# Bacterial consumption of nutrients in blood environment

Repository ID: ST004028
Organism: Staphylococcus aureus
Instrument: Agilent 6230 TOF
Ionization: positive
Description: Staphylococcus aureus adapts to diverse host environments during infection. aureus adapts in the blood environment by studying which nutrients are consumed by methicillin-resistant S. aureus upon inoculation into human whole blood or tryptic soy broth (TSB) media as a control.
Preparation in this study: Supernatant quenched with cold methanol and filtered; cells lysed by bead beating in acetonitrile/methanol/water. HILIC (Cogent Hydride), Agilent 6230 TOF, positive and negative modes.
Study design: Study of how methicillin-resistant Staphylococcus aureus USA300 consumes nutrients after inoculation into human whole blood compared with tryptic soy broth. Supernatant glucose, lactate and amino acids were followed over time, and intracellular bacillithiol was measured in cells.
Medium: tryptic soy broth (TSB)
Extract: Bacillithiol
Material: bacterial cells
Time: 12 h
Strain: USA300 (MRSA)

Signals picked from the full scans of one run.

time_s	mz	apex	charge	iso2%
141	230.129	9.2e3	-	-
141	310.316	8.3e3	-	-
141	431.238	5.9e3	-	-
142	399.250	1.7e4	-	-
142	520.415	1.6e4	-	-
142	478.213	1.0e4	-	-
142	271.139	9.7e3	-	-
142	520.341	9.3e3	-	-
142	380.217	8.6e3	-	-
142	413.221	7.8e3	-	-
142	519.356	7.4e3	-	-
142	218.207	6.0e3	-	-
142	486.279	5.9e3	-	-
142	156.056	5.9e3	-	-
143	216.200	3.5e4	-	-
143	279.166	2.9e4	1	-
143	561.218	2.2e4	1	-
143	538.509	2.2e4	-	-
143	539.223	1.1e4	-	-
143	176.140	9.7e3	-	-
143	93.091	9.7e3	-	-
143	227.111	8.5e3	-	-
143	690.482	8.1e3	-	-
143	412.180	6.8e3	-	-
143	200.193	6.4e3	-	-
144	175.100	3.5e4	-	-
144	259.194	8.7e3	-	-
144	196.077	8.6e3	-	-
144	217.196	7.9e3	-	-
144	531.216	7.4e3	-	-
144	436.227	6.8e3	-	-
145	355.123	2.6e4	-	-
145	342.342	1.6e4	-	-
145	843.424	1.5e4	1	-
145	315.127	1.1e4	-	-
145	181.110	1.1e4	-	-
145	151.129	9.6e3	-	-
145	167.093	8.6e3	-	-
146	98.984	2.5e4	-	-
146	100.039	1.8e4	-	-
146	328.139	1.5e4	-	-
146	174.150	1.0e4	-	-
146	439.190	1.0e4	-	-
146	760.497	7.8e3	-	-
146	137.062	7.0e3	-	-
146	727.524	6.8e3	-	-
146	480.308	6.7e3	-	-
146	363.311	6.2e3	-	-
147	121.118	4.1e4	-	-
147	204.104	1.7e4	-	-
147	494.200	1.5e4	-	-
147	327.127	1.3e4	-	-
147	187.096	1.2e4	-	-
147	377.332	1.1e4	-	-
147	400.317	1.1e4	-	-
147	179.164	9.8e3	-	-
147	495.214	7.1e3	-	-
147	808.511	6.9e3	-	-
147	403.222	6.4e3	-	-
148	455.175	1.6e4	-	-
148	315.179	1.2e4	-	-
148	305.249	7.3e3	-	-
149	663.459	2.2e4	-	-
149	767.485	1.3e4	1	-
149	467.238	8.2e3	-	-
149	310.198	8.1e3	-	-
149	371.227	6.5e3	-	-
150	340.231	2.5e4	-	-
150	129.059	1.3e4	-	-
150	182.130	1.2e4	-	-
150	454.217	6.6e3	-	-
150	381.200	6.5e3	-	-
150	325.328	6.4e3	-	-
150	307.170	6.0e3	-	-
150	402.189	5.9e3	-	-
150	701.333	5.9e3	-	-
151	387.145	2.7e4	-	-
151	135.111	1.4e4	-	-
151	753.474	8.0e3	-	-
151	721.497	7.0e3	-	-
151	611.632	6.3e3	-	-
151	127.085	6.1e3	-	-
152	205.067	2.0e4	-	-
152	310.121	1.0e4	-	-
152	110.068	7.5e3	-	-
152	339.139	7.4e3	-	-
152	483.267	7.0e3	-	-
152	521.417	6.2e3	-	-
152	80.948	5.9e3	-	-
153	366.162	2.2e4	-	-
153	410.205	9.7e3	-	-
153	458.379	8.1e3	-	-
153	299.130	8.0e3	-	-
153	280.173	7.8e3	-	-
153	157.098	6.2e3	-	-
153	273.164	6.1e3	-	-
153	141.098	5.8e3	-	-
154	236.119	3.7e4	-	-
154	284.301	1.7e4	-	-
154	159.158	1.4e4	-	-
154	323.072	1.1e4	-	-
154	258.107	9.9e3	-	-
154	170.154	9.3e3	-	-
154	536.216	6.3e3	-	-
154	172.186	6.0e3	-	-
155	471.162	3.7e4	-	-
155	167.084	3.2e4	-	-
155	149.116	2.7e4	-	-
155	257.121	2.3e4	-	-
155	103.090	1.6e4	-	-
155	521.340	1.4e4	-	-
155	712.099	1.3e4	-	-
155	537.398	9.4e3	-	-
155	510.210	7.2e3	-	-
155	536.289	5.8e3	-	-
156	145.100	1.9e4	-	-
156	394.248	1.0e4	-	-
156	472.178	7.9e3	-	-
156	338.164	5.7e3	-	-
157	420.157	1.4e4	-	-
157	307.197	9.9e3	-	-
157	472.171	9.7e3	-	-
158	300.271	4.8e4	1	-
158	228.193	2.2e4	-	-
158	297.108	2.2e4	-	-
158	325.051	2.0e4	-	-
158	463.331	2.0e4	-	-
158	62.050	1.8e4	-	-
158	464.355	1.6e4	-	-
158	360.135	1.6e4	-	-
158	290.190	1.2e4	-	-
158	356.329	1.1e4	-	-
158	284.174	8.5e3	-	-
158	458.385	8.0e3	-	-
158	525.239	6.4e3	-	-
159	116.108	3.0e4	-	-
159	250.170	9.8e3	-	-
159	449.195	9.8e3	-	-
159	226.187	7.1e3	-	-
159	437.227	7.0e3	-	-
159	441.347	6.4e3	-	-
160	293.130	3.5e4	-	-
160	300.113	3.0e4	-	-
160	271.143	1.5e4	-	-
160	212.110	1.2e4	-	-
160	280.165	7.6e3	-	-
161	533.391	7.3e3	-	-
161	381.218	7.2e3	-	-
161	1047.544	6.1e3	-	-
162	503.192	2.9e4	-	-
162	511.211	9.1e3	-	-
162	533.335	8.7e3	-	-
162	525.233	6.8e3	-	-
163	723.516	1.5e4	1	-
163	521.204	1.4e4	-	-
163	253.158	9.6e3	-	-
163	504.186	9.4e3	-	-
164	300.207	1.5e4	-	-
164	412.166	6.2e3	-	-
164	479.291	5.8e3	-	-
165	731.486	4.3e4	1	12
165	137.064	3.7e4	-	-
165	740.546	2.4e4	1	-
165	261.095	1.8e4	-	-
165	280.156	1.0e4	-	-
165	520.335	7.9e3	-	-
165	542.243	7.2e3	-	-
165	469.202	6.6e3	-	-
165	466.355	6.0e3	-	-
165	597.319	6.0e3	-	-
165	432.282	5.8e3	-	-
166	988.569	2.1e4	1	-
166	186.081	1.9e4	-	-
166	568.121	1.7e4	-	-
166	120.048	1.4e4	-	-
166	138.057	1.1e4	-	-
166	974.554	1.1e4	1	-
166	443.176	1.0e4	-	-
166	482.189	8.9e3	-	-
166	906.527	8.8e3	-	-
166	780.607	7.2e3	-	-
166	966.587	6.4e3	-	-
166	451.210	6.0e3	-	-
166	944.608	5.9e3	-	-
166	907.547	5.7e3	-	-
167	325.154	4.1e4	1	-
167	523.135	3.4e4	1	39
167	302.045	2.3e4	-	-
167	245.092	2.0e4	-	-
167	590.104	1.2e4	-	-
167	182.130	1.2e4	-	-
167	581.092	1.1e4	-	-
167	583.090	8.0e3	-	-
167	469.200	7.5e3	-	-
167	449.195	7.4e3	-	-
168	435.196	2.1e4	-	-
168	298.123	8.5e3	-	-
168	226.124	6.8e3	-	-
168	319.142	6.8e3	-	-
168	479.304	6.1e3	-	-
